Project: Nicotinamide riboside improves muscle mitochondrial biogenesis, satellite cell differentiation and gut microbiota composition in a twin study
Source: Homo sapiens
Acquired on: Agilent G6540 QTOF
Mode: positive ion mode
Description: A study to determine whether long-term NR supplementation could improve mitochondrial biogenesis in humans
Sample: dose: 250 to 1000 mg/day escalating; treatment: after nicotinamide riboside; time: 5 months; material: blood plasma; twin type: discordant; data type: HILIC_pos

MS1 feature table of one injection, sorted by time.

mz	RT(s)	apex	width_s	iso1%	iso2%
157.170	223	4.6e2	21	-	-
350.327	223	2.3e3	61	-	-
199.131	223	8.8e2	26	-	-
557.446	223	5.6e2	4	-	-
395.357	224	1.3e3	43	-	-
122.096	224	8.0e2	37	-	-
109.076	224	6.0e2	17	-	-
710.209	224	6.0e2	14	-	-
210.161	224	5.8e2	9	-	-
142.098	224	4.5e2	14	-	-
547.397	224	4.1e2	4	-	-
422.307	224	4.0e2	10	-	-
189.054	224	3.9e2	4	-	-
380.337	225	2.1e3	48	-	-
584.473	225	1.1e3	46	-	-
497.425	225	8.2e2	21	-	-
290.286	225	5.0e2	10	-	-
300.199	225	4.6e2	4	-	-
349.296	225	4.4e2	7	-	-
114.091	225	6.9e2	18	-	-
248.782	225	4.3e2	6	-	-
540.447	226	1.7e3	62	-	-
147.048	226	1.0e3	6	-	-
358.096	226	5.2e2	7	-	-
164.074	226	1.4e3	7	-	-
571.461	226	8.6e2	17	-	-
202.918	226	7.6e2	5	-	-
286.130	226	7.5e2	5	-	-
203.064	226	5.9e2	15	-	-
381.343	226	4.8e2	13	-	-
211.142	226	4.0e2	5	-	-
213.143	226	3.9e2	7	-	-
556.442	227	1.5e3	54	-	-
483.409	227	1.4e3	42	-	-
311.314	227	1.1e3	19	-	-
364.311	227	3.7e2	2	-	-
136.112	228	1.1e3	21	-	-
708.496	228	6.5e2	5	-	-
316.322	228	6.2e2	7	-	-
81.988	228	5.1e2	9	-	-
585.477	228	4.6e2	29	-	-
323.287	228	4.0e2	10	-	-
701.407	228	3.7e2	4	-	-
600.469	228	1.3e3	34	-	-
129.102	228	9.3e2	6	-	-
206.190	228	4.6e2	4	-	-
351.328	228	4.6e2	6	-	-
227.175	229	1.1e3	14	-	-
557.445	229	6.7e2	37	-	-
172.851	229	4.4e2	7	-	-
512.416	230	2.2e3	54	-	-
571.460	230	1.2e3	6	30	-
377.327	230	1.1e3	33	-	-
469.393	230	7.6e2	32	-	-
378.323	230	4.8e2	5	-	-
410.353	230	4.2e2	7	-	-
688.518	230	4.7e2	14	-	-
96.922	231	1.0e3	20	-	-
538.538	231	5.0e2	30	-	-
223.215	231	4.9e2	6	-	-
644.495	231	6.8e2	26	-	-
465.196	231	5.0e2	7	-	-
381.339	231	4.3e2	9	-	-
230.184	231	4.0e2	3	-	-
188.140	232	1.5e3	7	-	-
175.108	232	1.4e3	5	-	-
166.084	233	8.8e2	5	-	-
111.092	233	4.9e2	6	-	-
464.192	233	1.5e3	4	-	-
212.144	233	1.1e3	20	-	-
453.398	233	9.8e2	21	-	-
203.065	233	8.5e2	8	-	-
282.278	233	6.8e2	17	-	-
378.328	233	6.2e2	21	-	-
746.570	233	5.9e2	4	-	-
319.282	233	4.6e2	9	-	-
272.232	233	4.4e2	7	-	-
139.123	234	1.6e3	31	-	-
308.294	234	1.4e3	52	-	-
200.130	234	5.0e2	2	-	-
133.077	234	4.8e2	6	-	-
537.535	235	1.3e3	30	-	-
658.509	235	1.0e3	30	-	-
195.151	235	7.0e2	7	-	-
628.499	235	6.7e2	14	-	-
243.206	235	6.4e2	5	-	-
210.158	235	5.0e2	5	-	-
356.075	235	4.5e2	18	-	-
391.342	236	7.4e2	23	-	-
262.253	236	5.4e2	7	-	-
224.132	236	3.9e2	6	-	-
168.122	236	7.1e2	17	-	-
142.097	236	6.1e2	13	-	-
193.143	236	5.4e2	38	-	-
309.299	236	4.0e2	21	-	-
294.254	237	5.1e2	4	-	-
337.141	237	4.6e2	10	-	-
242.221	237	6.1e2	9	-	-
153.139	237	5.6e2	5	-	-
454.372	237	4.6e2	7	-	-
205.126	237	4.6e2	9	-	-
496.345	237	4.4e2	4	-	-
402.100	237	4.4e2	4	-	-
453.344	237	4.1e2	7	-	-
80.947	237	4.0e2	9	-	-
199.181	237	3.9e2	7	-	-
385.349	237	3.9e2	7	-	-
211.142	237	3.7e2	6	-	-
288.290	238	2.2e3	47	-	-
663.454	238	2.1e3	32	46	-
157.133	238	7.4e2	8	-	-
472.373	238	3.9e2	4	-	-
228.196	239	2.0e3	30	-	-
382.378	239	7.2e2	6	-	-
181.134	239	6.2e2	28	-	-
282.281	239	5.6e2	5	-	-
702.536	239	5.6e2	60	-	-
290.288	239	5.0e2	5	-	-
243.135	239	4.4e2	15	-	-
155.117	239	4.4e2	15	-	-
392.288	239	4.2e2	15	-	-
256.176	239	6.3e2	10	-	-
378.323	239	5.6e2	7	-	-
156.114	239	5.3e2	5	-	-
372.274	239	4.7e2	9	-	-
280.239	239	4.1e2	12	-	-
339.345	240	1.5e3	10	-	-
428.383	240	6.8e2	9	-	-
351.329	240	6.3e2	20	-	-
195.185	240	6.1e2	9	-	-
710.208	240	5.5e2	13	-	-
358.093	240	5.4e2	12	-	-
309.294	240	4.3e2	12	-	-
425.368	241	8.9e2	7	-	-
266.224	241	7.9e2	14	-	-
199.129	241	6.9e2	26	-	-
672.526	241	5.0e2	16	-	-
251.154	241	3.9e2	8	-	-
178.086	241	2.1e3	5	-	-
131.162	241	5.5e2	13	-	-
243.208	241	4.9e2	4	-	-
251.185	242	6.0e2	24	-	-
141.102	242	5.0e2	7	-	-
688.521	242	4.1e2	16	-	-
105.954	242	9.7e2	2	-	-
222.111	242	4.7e2	10	-	-
440.370	242	4.3e2	7	-	-
572.464	242	4.1e2	9	-	-
226.160	243	1.1e3	27	-	-
497.428	244	5.4e2	9	-	-
257.148	244	7.8e2	4	-	-
333.300	244	6.8e2	33	-	-
157.170	244	4.4e2	21	-	-
319.283	244	4.1e2	15	-	-
304.177	245	4.7e2	4	-	-
285.302	245	4.4e2	7	-	-
234.221	245	6.8e2	26	-	-
196.126	245	4.4e2	6	-	-
174.123	246	1.1e3	10	-	-
203.065	246	5.8e2	4	-	-
84.081	247	1.3e3	5	-	-
174.126	247	7.6e2	16	-	-
300.203	247	5.5e2	16	-	-
365.242	247	4.3e2	4	-	-
322.284	247	8.4e2	25	-	-
242.222	247	7.9e2	20	-	-
143.118	248	1.1e3	40	-	-
111.092	248	7.3e2	13	-	-
155.118	248	6.7e2	7	-	-
136.050	248	5.0e2	5	-	-
252.207	248	4.0e2	4	-	-
707.488	248	7.5e2	4	-	-
262.253	248	5.5e2	21	-	-
109.076	248	5.0e2	15	-	-
185.164	248	4.6e2	18	-	-
375.097	248	4.5e2	3	-	-
212.145	249	9.2e2	13	-	-
615.486	249	7.5e2	7	-	-
289.294	249	5.7e2	27	-	-
197.129	249	5.1e2	5	-	-
325.199	249	4.2e2	9	-	-
184.146	249	4.2e2	4	-	-
124.087	250	2.2e3	59	-	-
188.130	250	4.8e2	3	-	-
347.316	250	4.6e2	3	-	-
359.125	250	3.8e2	4	-	-
151.097	250	2.3e3	67	-	-
168.123	250	1.0e3	16	-	-
285.298	250	7.1e2	15	-	-
80.948	250	6.3e2	8	-	-
453.344	250	4.1e2	4	-	-
192.139	251	1.8e3	57	-	-
364.341	251	1.4e3	57	-	-
658.510	251	9.9e2	17	-	-
175.144	251	6.6e2	7	-	-
90.935	251	4.7e2	12	-	-
428.382	252	6.9e2	4	-	-
724.505	252	5.8e2	5	-	-
211.143	252	4.0e2	9	-	-
84.080	252	1.9e3	4	-	-
157.133	252	5.6e2	9	-	-
333.302	252	5.5e2	14	-	-
169.133	252	4.8e2	5	-	-
227.211	252	4.2e2	7	-	-
384.347	253	1.4e3	19	35	-
679.510	253	9.5e2	15	42	-
365.344	253	4.4e2	19	-	-
565.566	253	6.6e2	45	-	-
375.101	253	6.6e2	3	-	-
229.199	253	4.5e2	14	-	-
126.066	253	4.0e2	5	-	-
422.346	253	4.0e2	4	-	-
131.049	254	2.3e3	4	11	-
246.108	254	1.6e3	4	-	-
103.054	254	1.2e3	2	-	-
59.060	254	7.8e2	15	-	-
210.051	254	7.7e2	4	-	-
237.233	254	7.3e2	9	-	-
496.341	254	7.3e2	6	-	-
338.145	254	5.7e2	6	-	-
585.134	254	4.5e2	3	-	-
672.526	254	3.7e2	7	-	-
358.094	254	3.7e2	5	-	-
114.065	255	1.0e3	13	-	-
258.109	255	9.5e2	4	-	-
226.025	255	7.0e2	2	-	-
196.146	255	5.8e2	3	-	-
141.102	255	4.6e2	13	-	-
89.059	255	4.2e2	8	-	-
257.225	255	4.0e2	10	-	-
227.153	255	7.0e2	8	-	-
224.128	255	7.0e2	9	-	-
382.378	256	5.7e2	10	-	-
198.160	256	4.6e2	8	-	-
223.217	256	4.1e2	11	-	-
114.091	256	4.0e2	12	-	-
244.190	256	8.5e2	4	-	-
210.160	256	6.9e2	18	-	-
316.321	256	6.5e2	26	-	-
498.408	256	5.0e2	6	-	-
386.123	256	3.8e2	13	-	-
266.108	256	3.8e2	6	-	-
129.102	257	1.1e3	18	-	-
276.196	257	7.9e2	15	-	-
243.133	257	7.3e2	6	-	-
243.208	257	4.7e2	10	-	-
198.157	257	4.3e2	7	-	-
336.314	258	7.4e2	13	-	-
312.230	258	7.0e2	9	-	-
469.435	258	5.5e2	6	-	-
146.117	258	4.5e2	6	-	-
244.193	258	1.0e3	14	-	-
394.164	258	1.0e3	4	-	-
172.098	258	9.3e2	5	-	-
312.156	258	7.4e2	7	-	-
145.985	258	5.8e2	37	-	-
153.138	258	5.6e2	7	-	-
222.112	258	5.5e2	12	-	-
155.083	258	4.0e2	4	-	-
337.143	259	1.6e3	11	-	-
212.143	259	9.3e2	8	-	-
428.337	259	7.4e2	17	-	-
181.132	259	4.4e2	6	-	-
346.133	259	4.0e2	6	-	-
395.354	259	8.9e2	9	-	-
794.547	259	8.6e2	5	70	-
364.142	259	5.8e2	4	-	-
322.288	259	5.8e2	6	-	-
408.178	259	5.2e2	12	-	-
601.471	259	4.6e2	9	-	-
457.159	259	3.7e2	10	-	-
272.231	260	3.8e2	10	-	-
249.061	261	2.1e3	4	-	-
170.060	261	1.6e3	4	-	-
359.124	261	6.6e2	22	-	-
160.076	261	6.5e2	4	-	-
312.159	261	5.7e2	6	-	-
430.159	261	5.6e2	6	-	-
392.287	261	4.9e2	18	-	-
192.066	261	2.2e3	5	-	-
130.065	261	2.2e3	4	-	-
227.080	261	2.1e3	3	-	-
115.055	261	1.7e3	4	-	-
142.065	261	1.4e3	4	-	-
249.135	261	1.3e3	4	-	-
158.083	261	1.3e3	2	-	-
375.098	261	1.2e3	4	-	-
157.076	261	9.9e2	4	-	-
688.168	261	9.6e2	2	49	-
202.119	261	9.4e2	6	-	-
432.121	261	8.7e2	3	-	-
541.231	261	7.5e2	3	-	-
196.024	261	6.8e2	6	-	-
346.154	261	6.2e2	4	-	-
568.233	261	4.3e2	3	-	-
408.183	262	8.8e2	6	-	-
145.101	262	7.7e2	2	-	-
475.132	262	7.5e2	2	-	-
295.212	262	6.8e2	6	-	-
247.049	262	5.4e2	2	-	-
402.097	262	4.8e2	7	-	-
446.136	262	4.8e2	13	-	-
115.087	263	1.5e3	4	-	-
265.034	263	1.0e3	4	-	-
175.108	263	9.3e2	17	-	-
350.116	263	4.7e2	6	-	-
520.053	263	4.6e2	4	-	-
223.154	263	4.3e2	12	-	-
127.086	263	3.9e2	19	-	-
688.522	263	3.7e2	12	-	-
211.143	263	4.6e2	5	-	-
208.132	263	4.3e2	4	-	-
199.180	263	4.1e2	12	-	-
396.358	263	4.1e2	15	-	-
72.081	264	1.8e3	4	-	-
157.170	264	5.0e2	4	-	-
141.100	264	4.0e2	4	-	-
339.343	264	8.2e2	6	-	-
707.491	264	7.6e2	20	-	-
469.393	264	6.7e2	37	-	-
358.092	264	4.9e2	9	-	-
168.123	265	8.4e2	12	-	-
237.168	265	6.3e2	7	-	-
243.287	265	6.0e2	4	-	-
679.515	265	4.6e2	8	-	-
430.164	265	4.5e2	8	-	-
251.185	265	4.4e2	13	-	-
484.407	265	3.8e2	7	-	-
109.076	266	5.0e2	9	-	-
391.343	266	5.0e2	10	-	-
208.136	266	4.4e2	9	-	-
659.514	266	4.4e2	23	-	-
372.274	266	4.2e2	14	-	-
114.055	267	1.4e3	10	-	-
162.126	267	8.1e2	16	-	-
336.311	267	6.3e2	9	-	-
299.139	267	5.3e2	5	-	-
344.227	267	4.4e2	5	-	-
282.279	267	4.1e2	18	-	-
380.256	267	3.8e2	2	-	-
193.143	267	5.7e2	17	-	-
139.052	268	6.4e2	3	-	-
272.234	268	5.6e2	9	-	-
378.325	268	4.9e2	4	-	-
197.129	268	4.6e2	21	-	-
173.078	268	4.3e2	6	-	-
334.307	268	4.2e2	4	-	-
409.372	269	5.8e2	14	-	-
440.383	269	4.9e2	11	-	-
244.264	269	3.8e2	6	-	-
316.321	269	5.6e2	11	-	-
213.142	269	3.8e2	7	-	-
90.934	269	3.8e2	9	-	-
148.097	270	2.1e3	4	-	-
263.140	270	1.7e3	2	-	-
339.346	270	9.8e2	18	-	-
176.131	270	8.3e2	7	-	-
142.097	270	6.2e2	14	-	-
435.322	270	4.8e2	7	-	-
160.097	270	2.2e3	4	-	-
394.169	270	4.7e2	5	-	-
114.091	270	4.5e2	7	-	-
141.066	270	4.3e2	12	-	-
383.384	270	4.3e2	4	-	-
145.099	271	4.4e2	10	-	-
359.125	272	7.9e2	12	-	-
322.287	272	4.6e2	9	-	-
96.922	272	3.9e2	14	-	-
212.144	272	8.5e2	20	-	-
114.065	272	7.2e2	11	-	-
565.571	272	7.1e2	11	-	-
243.205	272	5.4e2	4	-	-
181.133	272	4.3e2	10	-	-
202.181	272	3.7e2	7	-	-
644.401	273	1.1e3	2	-	-
794.550	273	9.5e2	4	55	-
309.227	273	5.4e2	16	-	-
679.510	273	4.6e2	9	-	-
157.170	273	3.7e2	12	-	-
300.201	274	6.1e2	15	-	-
171.149	274	5.4e2	20	-	-
69.070	274	5.2e2	3	-	-
333.299	274	4.6e2	12	-	-
688.517	274	4.0e2	9	-	-
364.144	274	3.9e2	6	-	-
158.067	274	1.7e3	10	-	-
538.540	274	5.1e2	9	-	-
115.086	274	3.8e2	5	-	-
665.460	274	3.8e2	10	-	-
391.285	275	1.4e3	35	39	-
336.313	275	7.0e2	7	-	-
285.296	275	6.1e2	6	-	-
251.185	275	5.8e2	7	-	-
195.185	275	5.7e2	24	-	-
239.149	275	1.1e3	20	-	-
224.128	275	1.0e3	15	-	-
227.171	275	8.4e2	11	-	-
170.129	275	5.7e2	21	-	-
237.170	275	5.4e2	5	-	-
123.056	275	4.4e2	8	-	-
